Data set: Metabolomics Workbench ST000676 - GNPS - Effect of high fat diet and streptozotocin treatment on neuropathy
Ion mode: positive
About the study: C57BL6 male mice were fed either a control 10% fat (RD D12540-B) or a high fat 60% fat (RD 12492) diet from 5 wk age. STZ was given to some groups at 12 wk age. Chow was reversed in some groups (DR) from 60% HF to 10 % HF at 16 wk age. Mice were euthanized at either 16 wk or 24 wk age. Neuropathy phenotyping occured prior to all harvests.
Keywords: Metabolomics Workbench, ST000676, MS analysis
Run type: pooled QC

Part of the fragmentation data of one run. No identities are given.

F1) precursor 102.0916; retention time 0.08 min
x=60.046 y=999 | x=60.082 y=118
x=102.089 y=799

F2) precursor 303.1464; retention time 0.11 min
x=59.063 y=53 | x=98.978 y=10
x=128.951 y=29 | x=138.967 y=16
x=174.969 y=10 | x=180.980 y=10
x=198.915 y=25 | x=198.952 y=21
x=199.026 y=21 | x=220.972 y=61
x=240.211 y=16 | x=240.910 y=12
x=243.057 y=20 | x=243.113 y=12
x=250.192 y=28 | x=268.171 y=12
x=268.197 y=16 | x=285.179 y=47
x=285.282 y=9 | x=286.165 y=30
x=286.202 y=22 | x=303.146 y=999

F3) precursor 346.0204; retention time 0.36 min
x=115.120 y=266 | x=141.097 y=88
x=152.065 y=99 | x=153.069 y=122
x=154.024 y=81 | x=172.983 y=112
x=194.018 y=143 | x=196.034 y=237
x=198.013 y=95 | x=212.029 y=102
x=214.044 y=478 | x=240.022 y=176
x=242.002 y=218 | x=256.018 y=139
x=258.032 y=205 | x=284.011 y=741
x=285.989 y=174 | x=300.006 y=78
x=302.021 y=999 | x=328.001 y=135
x=328.997 y=140 | x=329.090 y=96

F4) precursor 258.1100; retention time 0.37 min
x=93.943 y=481 | x=104.110 y=267
x=114.887 y=62 | x=116.893 y=84
x=125.000 y=119 | x=140.062 y=115
x=141.068 y=92 | x=142.053 y=208
x=156.941 y=73 | x=176.008 y=999
x=176.026 y=180 | x=176.040 y=355
x=176.063 y=585 | x=181.080 y=131
x=181.090 y=340 | x=217.076 y=114
x=223.092 y=145

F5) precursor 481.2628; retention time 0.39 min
x=136.940 y=999 | x=202.969 y=73
x=218.943 y=750 | x=234.918 y=227
x=284.973 y=82 | x=300.947 y=732
x=316.921 y=852 | x=382.950 y=181
x=398.925 y=132

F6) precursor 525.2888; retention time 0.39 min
x=112.896 y=73 | x=114.893 y=221
x=136.939 y=73 | x=218.942 y=59
x=262.922 y=155 | x=263.047 y=41
x=268.833 y=54 | x=270.831 y=64
x=276.900 y=46 | x=278.900 y=402
x=278.953 y=38 | x=284.974 y=74
x=292.877 y=93 | x=300.945 y=45
x=302.951 y=37 | x=360.897 y=66
x=360.962 y=108 | x=426.767 y=49
x=426.934 y=110 | x=442.909 y=272
x=442.958 y=43 | x=525.284 y=999

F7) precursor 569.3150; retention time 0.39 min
x=112.895 y=73 | x=136.940 y=76
x=166.950 y=44 | x=234.911 y=43
x=291.047 y=68 | x=292.878 y=111
x=294.872 y=78 | x=306.907 y=50
x=307.013 y=658 | x=310.841 y=45
x=316.913 y=43 | x=323.002 y=51
x=389.014 y=161 | x=470.894 y=53
x=471.014 y=219 | x=471.031 y=109
x=471.163 y=44 | x=472.860 y=44
x=486.903 y=47 | x=486.985 y=67
x=487.012 y=127 | x=569.307 y=999

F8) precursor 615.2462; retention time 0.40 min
x=112.897 y=66 | x=114.893 y=74
x=136.941 y=66 | x=218.942 y=69
x=269.003 y=74 | x=270.831 y=72
x=276.904 y=73 | x=284.978 y=62
x=286.972 y=57 | x=292.875 y=152
x=294.877 y=159 | x=300.948 y=65
x=315.136 y=89 | x=316.913 y=59
x=434.837 y=101 | x=494.998 y=77
x=514.856 y=53 | x=516.853 y=160
x=532.809 y=90 | x=532.984 y=95
x=597.235 y=243 | x=615.249 y=999

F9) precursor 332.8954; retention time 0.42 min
x=136.940 y=999 | x=234.918 y=773
x=332.896 y=322

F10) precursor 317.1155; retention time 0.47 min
x=136.940 y=999 | x=218.944 y=542
x=234.918 y=232 | x=317.117 y=900

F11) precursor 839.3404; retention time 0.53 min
x=425.136 y=427 | x=453.167 y=999
x=839.341 y=160

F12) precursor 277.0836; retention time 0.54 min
x=55.059 y=11 | x=79.059 y=31
x=96.921 y=20 | x=98.974 y=29
x=105.072 y=15 | x=112.895 y=42
x=115.040 y=16 | x=119.083 y=11
x=121.098 y=16 | x=133.066 y=32
x=135.082 y=43 | x=135.126 y=29
x=139.109 y=23 | x=143.099 y=18
x=157.021 y=25 | x=157.043 y=59
x=157.055 y=12 | x=174.145 y=13
x=217.047 y=22 | x=259.171 y=24
x=259.199 y=64 | x=277.086 y=999

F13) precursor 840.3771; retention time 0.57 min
x=425.135 y=290 | x=426.139 y=255
x=453.167 y=924 | x=454.170 y=999

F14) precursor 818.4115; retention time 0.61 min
x=119.086 y=94 | x=281.139 y=49
x=387.179 y=284 | x=404.207 y=166
x=415.211 y=999 | x=432.238 y=677
x=818.409 y=492

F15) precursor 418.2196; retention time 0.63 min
x=91.055 y=17 | x=117.070 y=16
x=119.087 y=340 | x=120.090 y=333
x=121.092 y=85 | x=122.094 y=27
x=129.053 y=15 | x=135.085 y=32
x=136.085 y=33 | x=283.144 y=22
x=284.160 y=16 | x=400.212 y=25
x=401.215 y=17 | x=418.220 y=999

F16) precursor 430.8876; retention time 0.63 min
x=119.083 y=123 | x=129.049 y=55
x=133.065 y=798 | x=279.126 y=277
x=281.133 y=64 | x=297.133 y=999
x=413.201 y=98 | x=415.209 y=432

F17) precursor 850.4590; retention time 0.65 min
x=119.086 y=114 | x=120.088 y=86
x=135.082 y=46 | x=282.139 y=55
x=283.140 y=38 | x=415.212 y=306
x=416.214 y=614 | x=417.217 y=903
x=418.219 y=634 | x=419.223 y=289
x=432.239 y=175 | x=433.243 y=431
x=434.242 y=569 | x=435.245 y=453
x=436.246 y=182 | x=437.195 y=379
x=438.194 y=41 | x=454.162 y=38
x=850.449 y=999

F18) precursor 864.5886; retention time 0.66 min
x=119.085 y=136 | x=281.144 y=129
x=297.131 y=248 | x=371.242 y=166
x=415.218 y=999 | x=416.212 y=548
x=417.215 y=235 | x=432.232 y=837
x=433.232 y=326 | x=433.255 y=133
x=434.235 y=220 | x=448.224 y=61
x=449.165 y=61 | x=449.225 y=54
x=449.249 y=271 | x=450.215 y=102
x=450.241 y=129 | x=450.272 y=61
x=453.169 y=564 | x=454.160 y=143
x=635.389 y=145 | x=804.339 y=82

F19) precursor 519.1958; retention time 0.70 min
x=437.192 y=999 | x=459.175 y=57
x=519.193 y=193

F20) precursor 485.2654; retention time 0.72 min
x=71.062 y=338 | x=283.174 y=16
x=284.187 y=14 | x=450.368 y=31
x=468.373 y=14 | x=485.267 y=999

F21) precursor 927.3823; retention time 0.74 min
x=453.164 y=187 | x=513.120 y=52
x=513.179 y=999 | x=867.365 y=434
x=927.376 y=699

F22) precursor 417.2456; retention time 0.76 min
x=119.086 y=999 | x=120.089 y=666
x=121.093 y=178 | x=135.080 y=132
x=136.084 y=91 | x=282.141 y=46
x=283.143 y=59

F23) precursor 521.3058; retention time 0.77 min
x=119.083 y=6 | x=175.130 y=7
x=387.105 y=9 | x=416.213 y=12
x=437.187 y=31 | x=438.202 y=13
x=439.180 y=13 | x=439.201 y=65
x=453.170 y=109 | x=455.170 y=7
x=459.176 y=103 | x=461.176 y=28
x=461.197 y=5 | x=475.156 y=12
x=485.355 y=6 | x=503.349 y=8
x=503.423 y=6 | x=504.217 y=29
x=504.296 y=6 | x=504.323 y=15
x=521.310 y=999

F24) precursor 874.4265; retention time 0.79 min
x=119.084 y=82 | x=281.142 y=57
x=415.215 y=461 | x=432.241 y=194
x=437.203 y=73 | x=443.208 y=931
x=453.167 y=90 | x=457.173 y=72
x=459.173 y=450 | x=459.306 y=60
x=460.182 y=316 | x=460.253 y=999
x=740.293 y=114 | x=854.425 y=63

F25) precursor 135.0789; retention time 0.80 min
x=65.040 y=370 | x=73.069 y=53
x=77.040 y=171 | x=79.056 y=56
x=91.056 y=954 | x=98.978 y=99
x=105.071 y=346 | x=107.087 y=969
x=107.108 y=54 | x=135.081 y=999

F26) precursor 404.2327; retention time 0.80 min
x=175.015 y=142 | x=275.067 y=65
x=331.131 y=596 | x=387.194 y=999

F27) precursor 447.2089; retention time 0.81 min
x=119.085 y=112 | x=120.089 y=66
x=133.103 y=105 | x=134.106 y=45
x=135.084 y=49 | x=149.095 y=53
x=150.097 y=37 | x=165.033 y=49
x=297.124 y=121 | x=331.134 y=53
x=353.186 y=128 | x=387.190 y=124
x=391.149 y=116 | x=411.327 y=86
x=416.229 y=62 | x=430.229 y=847
x=447.207 y=999

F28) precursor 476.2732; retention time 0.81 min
x=59.061 y=244 | x=119.087 y=307
x=120.091 y=155 | x=161.124 y=98
x=179.146 y=69 | x=245.230 y=296
x=263.242 y=188 | x=281.252 y=634
x=283.149 y=65 | x=289.143 y=88
x=299.260 y=432 | x=342.083 y=95
x=415.210 y=237 | x=417.225 y=316
x=441.280 y=163 | x=441.358 y=434
x=458.276 y=110 | x=459.203 y=221
x=459.223 y=83 | x=459.251 y=193
x=459.275 y=221 | x=459.366 y=999

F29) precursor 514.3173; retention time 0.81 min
x=83.089 y=13 | x=100.113 y=200
x=119.087 y=59 | x=133.085 y=17
x=135.081 y=19 | x=185.011 y=17
x=215.043 y=13 | x=215.202 y=15
x=216.048 y=14 | x=234.052 y=19
x=281.137 y=15 | x=319.089 y=19
x=320.096 y=26 | x=371.225 y=42
x=380.108 y=45 | x=413.196 y=46
x=415.211 y=152 | x=453.155 y=26
x=454.166 y=259 | x=497.360 y=40
x=497.380 y=47 | x=514.316 y=999

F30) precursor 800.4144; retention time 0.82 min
x=119.087 y=86 | x=313.124 y=126
x=369.185 y=552 | x=386.213 y=377
x=415.212 y=999 | x=432.238 y=339
x=800.418 y=568

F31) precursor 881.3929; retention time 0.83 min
x=453.167 y=195 | x=467.184 y=999
x=881.389 y=248

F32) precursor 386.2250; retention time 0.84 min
x=83.050 y=55 | x=133.065 y=40
x=257.058 y=86 | x=313.122 y=781
x=369.184 y=999

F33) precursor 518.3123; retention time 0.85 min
x=119.086 y=284 | x=135.080 y=92
x=184.073 y=194 | x=281.137 y=105
x=297.134 y=39 | x=415.211 y=951
x=501.283 y=651 | x=518.317 y=999

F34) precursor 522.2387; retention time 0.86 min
x=337.024 y=70 | x=393.088 y=359
x=449.148 y=999 | x=460.182 y=49
x=505.201 y=47 | x=505.222 y=94
x=522.239 y=227

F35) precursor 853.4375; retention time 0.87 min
x=437.193 y=655 | x=438.197 y=999
x=439.200 y=653

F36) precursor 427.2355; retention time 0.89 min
x=59.064 y=157 | x=89.060 y=7
x=119.085 y=49 | x=119.103 y=11
x=133.087 y=11 | x=363.331 y=28
x=391.310 y=15 | x=392.295 y=19
x=409.319 y=35 | x=410.308 y=35
x=410.346 y=40 | x=427.234 y=999

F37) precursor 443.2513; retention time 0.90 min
x=59.064 y=200 | x=119.087 y=78
x=133.062 y=8 | x=135.080 y=10
x=147.121 y=53 | x=301.140 y=9
x=379.352 y=10 | x=389.338 y=58
x=398.202 y=32 | x=407.354 y=34
x=408.369 y=14 | x=425.355 y=11
x=443.256 y=999

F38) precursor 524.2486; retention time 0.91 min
x=331.128 y=64 | x=377.094 y=42
x=387.194 y=63 | x=395.105 y=132
x=433.157 y=69 | x=451.163 y=999
x=507.222 y=130

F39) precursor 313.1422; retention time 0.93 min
x=91.056 y=672 | x=149.023 y=999
x=205.086 y=290 | x=295.231 y=49
x=313.140 y=505

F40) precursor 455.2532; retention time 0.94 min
x=59.063 y=199 | x=455.256 y=999

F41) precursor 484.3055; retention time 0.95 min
x=88.113 y=274 | x=261.265 y=19
x=273.247 y=13 | x=277.214 y=11
x=317.248 y=14 | x=385.344 y=31
x=389.343 y=36 | x=395.327 y=12
x=403.357 y=130 | x=405.378 y=21
x=413.343 y=145 | x=431.352 y=240
x=449.360 y=174 | x=466.387 y=19
x=467.373 y=190 | x=484.302 y=999

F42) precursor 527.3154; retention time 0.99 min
x=59.064 y=25 | x=71.061 y=86
x=71.079 y=13 | x=112.089 y=9
x=184.078 y=12 | x=249.186 y=11
x=305.170 y=9 | x=428.363 y=14
x=450.362 y=11 | x=467.190 y=56
x=469.314 y=33 | x=471.109 y=34
x=471.133 y=213 | x=473.380 y=15
x=474.366 y=31 | x=491.381 y=26
x=492.380 y=130 | x=509.349 y=11
x=510.256 y=19 | x=510.377 y=83
x=525.600 y=35 | x=527.312 y=999

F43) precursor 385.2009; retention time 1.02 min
x=133.065 y=999 | x=235.132 y=76
x=251.128 y=619 | x=265.153 y=53
x=332.268 y=77 | x=367.199 y=147
x=385.198 y=238

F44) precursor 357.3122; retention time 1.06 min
x=59.063 y=711 | x=59.091 y=33
x=119.085 y=63 | x=227.048 y=156
x=228.050 y=164 | x=280.203 y=42
x=283.103 y=77 | x=283.123 y=68
x=284.114 y=418 | x=322.243 y=45
x=338.971 y=133 | x=339.230 y=57
x=340.176 y=813 | x=340.237 y=175
x=357.312 y=999

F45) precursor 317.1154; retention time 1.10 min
x=57.076 y=38 | x=71.089 y=40
x=246.229 y=60 | x=256.960 y=79
x=264.239 y=152 | x=281.248 y=80
x=282.251 y=894 | x=299.260 y=43
x=300.262 y=410 | x=317.113 y=999

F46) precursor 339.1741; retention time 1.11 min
x=59.062 y=80 | x=98.977 y=71
x=129.068 y=47 | x=133.068 y=55
x=145.067 y=43 | x=158.993 y=165
x=185.132 y=65 | x=189.132 y=65
x=219.015 y=70 | x=227.040 y=317
x=227.053 y=338 | x=256.964 y=268
x=256.980 y=57 | x=278.946 y=60
x=283.107 y=999 | x=321.202 y=64
x=321.255 y=64 | x=321.271 y=85
x=339.177 y=890

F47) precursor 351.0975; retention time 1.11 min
x=119.091 y=60 | x=133.062 y=71
x=159.117 y=17 | x=231.078 y=31
x=259.069 y=33 | x=268.106 y=11
x=277.072 y=23 | x=277.087 y=34
x=319.227 y=137 | x=351.099 y=999

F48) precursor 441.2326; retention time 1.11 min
x=59.061 y=29 | x=59.065 y=37
x=102.127 y=15 | x=107.090 y=31
x=119.084 y=188 | x=133.077 y=26
x=199.152 y=42 | x=283.174 y=88
x=284.174 y=51 | x=323.249 y=40
x=337.199 y=14 | x=377.343 y=139
x=380.952 y=29 | x=381.236 y=59
x=381.259 y=44 | x=387.326 y=103
x=405.336 y=257 | x=423.335 y=124
x=424.322 y=46 | x=424.349 y=139
x=441.233 y=999

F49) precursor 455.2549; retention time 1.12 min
x=59.063 y=304 | x=437.338 y=26
x=455.255 y=999

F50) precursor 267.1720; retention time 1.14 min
x=98.985 y=999 | x=155.045 y=314
x=211.107 y=266 | x=211.124 y=42
x=267.174 y=678

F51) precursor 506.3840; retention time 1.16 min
x=72.080 y=9 | x=88.123 y=10
x=104.103 y=40 | x=184.073 y=96
x=435.326 y=131 | x=435.362 y=22
x=447.174 y=55 | x=447.202 y=144
x=447.227 y=22 | x=453.330 y=33
x=471.338 y=34 | x=471.358 y=176
x=488.314 y=69 | x=488.339 y=35
x=489.258 y=46 | x=489.347 y=110
x=489.413 y=35 | x=506.381 y=999

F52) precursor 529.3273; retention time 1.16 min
x=59.063 y=67 | x=115.088 y=13
x=133.095 y=5 | x=177.108 y=16
x=221.140 y=27 | x=251.120 y=24
x=362.293 y=6 | x=409.183 y=12
x=469.261 y=26 | x=470.203 y=26
x=476.357 y=13 | x=476.385 y=33
x=493.382 y=27 | x=494.384 y=104
x=502.312 y=20 | x=511.350 y=14
x=512.383 y=124 | x=512.407 y=57
x=516.293 y=14 | x=529.333 y=999

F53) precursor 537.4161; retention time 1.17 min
x=105.071 y=49 | x=269.180 y=39
x=279.235 y=40 | x=280.128 y=99
x=281.049 y=40 | x=338.024 y=44
x=389.338 y=70 | x=391.273 y=117
x=437.181 y=33 | x=450.166 y=34
x=465.384 y=51 | x=483.376 y=235
x=501.398 y=274 | x=501.424 y=71
x=502.391 y=122 | x=502.409 y=148
x=519.402 y=790 | x=520.156 y=36
x=520.240 y=390 | x=520.408 y=81
x=537.418 y=999

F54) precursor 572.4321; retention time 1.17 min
x=89.062 y=77 | x=133.080 y=132
x=171.109 y=43 | x=177.112 y=76
x=184.073 y=385 | x=221.147 y=49
x=239.171 y=101 | x=273.247 y=54
x=274.284 y=109 | x=371.205 y=95
x=415.269 y=200 | x=483.391 y=72
x=513.270 y=149 | x=531.334 y=76
x=537.398 y=147 | x=537.432 y=228
x=555.340 y=270 | x=555.413 y=999

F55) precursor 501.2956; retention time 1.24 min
x=59.063 y=175 | x=59.090 y=8
x=119.088 y=16 | x=231.174 y=9
x=415.214 y=12 | x=419.176 y=21
x=499.696 y=10 | x=501.296 y=999

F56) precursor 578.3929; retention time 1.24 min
x=184.073 y=136 | x=502.329 y=53
x=520.341 y=999 | x=578.391 y=184

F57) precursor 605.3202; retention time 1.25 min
x=59.065 y=36 | x=104.107 y=63
x=184.079 y=84 | x=520.336 y=594
x=545.320 y=200 | x=546.341 y=245
x=547.356 y=551 | x=564.294 y=68
x=605.328 y=999

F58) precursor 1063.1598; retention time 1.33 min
x=104.107 y=8 | x=184.072 y=16
x=483.231 y=5 | x=483.257 y=29
x=484.251 y=17 | x=502.338 y=6
x=520.334 y=90 | x=526.326 y=12
x=534.363 y=5 | x=542.322 y=93
x=543.323 y=63 | x=544.336 y=122
x=558.346 y=6 | x=566.343 y=6
x=803.495 y=17 | x=1039.651 y=7
x=1039.705 y=22 | x=1060.242 y=6
x=1060.278 y=5 | x=1061.609 y=7
x=1061.660 y=47 | x=1063.158 y=999

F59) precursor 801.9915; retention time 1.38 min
x=483.254 y=198 | x=520.337 y=65
x=542.319 y=999 | x=802.003 y=179

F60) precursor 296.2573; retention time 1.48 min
x=149.023 y=999 | x=205.087 y=173
x=279.159 y=206 | x=296.261 y=64
